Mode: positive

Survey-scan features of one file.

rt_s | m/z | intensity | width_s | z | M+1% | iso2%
144 | 502.757 | 3.2e3 | 2 | 2 | 59 | -
144 | 443.487 | 2.8e3 | 3 | - | - | -
144 | 301.077 | 2.3e3 | 10 | - | - | -
144 | 448.250 | 1.0e4 | 2 | 2 | 46 | -
144 | 459.242 | 8.8e3 | 2 | 2 | 50 | -
144 | 456.236 | 7.4e3 | 2 | 2 | 44 | -
144 | 274.154 | 6.7e3 | 2 | - | - | -
144 | 304.495 | 5.8e3 | 2 | 3 | 54 | -
144 | 169.046 | 3.9e3 | 9 | - | - | -
144 | 692.376 | 3.1e3 | 2 | - | - | -
144 | 873.517 | 3.0e3 | 2 | - | - | -
144 | 590.985 | 2.9e3 | 3 | 3 | 54 | -
144 | 493.010 | 2.4e3 | 3 | - | - | -
144 | 509.611 | 2.2e3 | 2 | 3 | 95 | -
144 | 472.926 | 4.0e3 | 2 | 3 | 68 | -
144 | 276.181 | 3.6e3 | 2 | - | - | -
145 | 590.303 | 5.0e3 | 2 | - | - | -
145 | 590.052 | 4.0e3 | 2 | - | - | -
145 | 412.559 | 3.0e3 | 4 | - | - | -
145 | 346.219 | 2.3e3 | 2 | - | - | -
145 | 239.966 | 6.0e3 | 6 | - | - | -
145 | 261.143 | 5.3e3 | 2 | - | - | -
145 | 329.693 | 5.2e3 | 3 | - | - | -
145 | 390.188 | 3.9e3 | 2 | - | - | -
145 | 392.712 | 2.1e3 | 3 | - | - | -
146 | 547.620 | 1.2e4 | 2 | 3 | 86 | -
146 | 718.305 | 7.6e3 | 2 | - | - | -
146 | 378.632 | 7.5e3 | 2 | 2 | 37 | -
146 | 560.272 | 2.8e3 | 3 | - | - | -
146 | 420.453 | 2.5e3 | 2 | 2 | 39 | -
146 | 420.705 | 2.4e3 | 3 | - | - | -
146 | 231.169 | 2.8e3 | 2 | - | - | -
146 | 533.865 | 4.4e3 | 2 | - | - | -
146 | 534.067 | 3.4e3 | 2 | - | - | -
146 | 667.079 | 3.3e3 | 2 | - | - | -
146 | 321.129 | 3.2e3 | 2 | - | - | -
146 | 533.666 | 3.0e3 | 2 | - | - | -
147 | 129.979 | 3.2e3 | 11 | - | - | -
147 | 300.200 | 2.6e3 | 3 | - | - | -
147 | 666.824 | 2.1e3 | 2 | 2 | 131 | -
